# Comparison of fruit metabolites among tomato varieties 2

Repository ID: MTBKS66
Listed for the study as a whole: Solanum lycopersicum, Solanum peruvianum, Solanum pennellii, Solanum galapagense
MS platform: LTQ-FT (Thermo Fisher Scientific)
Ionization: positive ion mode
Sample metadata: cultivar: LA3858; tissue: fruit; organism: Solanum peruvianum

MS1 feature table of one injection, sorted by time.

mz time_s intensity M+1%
343.103 1305 6.0e4 -
235.183 1305 2.4e4 -
376.043 1305 2.1e4 -
381.036 1305 2.0e4 -
554.289 1306 2.6e4 -
598.809 1308 8.0e4 53
1106.546 1308 7.4e4 112
810.399 1308 1.9e4 -
541.282 1308 1.6e4 -
540.605 1308 8.9e3 -
561.790 1310 6.6e4 -
1113.539 1310 6.1e4 142
525.277 1314 2.2e4 -
316.119 1315 8.2e4 -
1430.656 1315 6.6e4 -
812.429 1315 6.1e4 33
723.816 1315 2.9e4 -
634.791 1315 2.6e4 -
1195.597 1319 6.5e4 -
303.091 1319 5.9e4 -
236.185 1319 4.1e4 -
532.777 1321 3.5e4 -
1032.620 1321 1.7e4 -
555.288 1322 3.3e4 -
1092.485 1324 5.8e4 -
709.378 1324 4.1e4 -
379.040 1324 3.5e4 -
557.777 1324 3.3e4 -
465.758 1326 6.0e4 -
526.286 1331 7.7e4 -
517.750 1332 7.9e4 70
636.410 1338 5.7e4 -
517.137 1341 3.5e4 -
379.039 1345 3.8e4 -
1197.596 1345 3.1e4 -
469.355 1345 2.1e4 -
499.182 1345 1.5e4 -
1099.552 1345 1.3e4 -
378.031 1347 4.9e4 -
377.043 1347 4.2e4 -
1028.514 1347 3.1e4 -
380.027 1347 1.5e4 -
331.136 1348 2.5e4 -
611.288 1348 2.0e4 -
239.212 1348 1.3e4 -
1004.513 1350 4.9e4 -
266.233 1350 2.8e4 -
519.150 1352 4.6e4 -
659.261 1352 3.5e4 -
635.162 1352 3.0e4 -
1098.545 1352 2.9e4 98
1068.535 1352 2.7e4 95
810.900 1352 1.6e4 -
540.624 1352 6.5e3 -
1102.703 1353 2.3e4 -
610.214 1353 1.1e4 -
330.132 1355 5.2e4 -
592.422 1355 4.5e4 -
810.796 1355 6.7e3 -
376.034 1357 4.7e4 -
811.921 1357 2.5e4 -
1101.700 1358 3.2e4 -
841.467 1358 3.0e4 103
517.135 1358 2.5e4 -
609.295 1358 1.9e4 -
1119.733 1358 1.2e4 -
678.387 1360 8.0e4 -
567.772 1360 5.5e4 -
359.742 1360 1.3e4 -
1069.598 1360 1.0e4 163
1046.559 1362 6.3e4 54
590.407 1362 3.6e4 -
523.781 1362 3.2e4 -
549.162 1362 3.0e4 -
450.221 1362 2.9e4 -
1070.075 1364 3.0e4 -
294.264 1364 1.3e4 -
810.884 1364 1.1e4 -
459.187 1366 8.0e4 -
1004.545 1366 5.6e4 45
617.306 1366 2.6e4 -
1118.728 1366 2.1e4 -
469.348 1366 9.3e3 -
142.097 1367 6.2e4 -
377.042 1367 5.3e4 -
609.270 1367 4.9e4 38
640.203 1371 4.5e4 -
448.212 1371 2.5e4 -
239.212 1371 1.7e4 -
142.098 1373 7.5e4 -
577.292 1373 6.8e4 53
518.347 1373 4.9e4 -
842.454 1373 2.5e4 -
295.103 1375 4.1e4 -
619.213 1376 6.4e4 -
458.161 1376 5.6e4 -
579.772 1376 4.0e4 -
872.926 1376 3.5e4 -
587.760 1376 2.5e4 -
359.751 1376 2.4e4 -
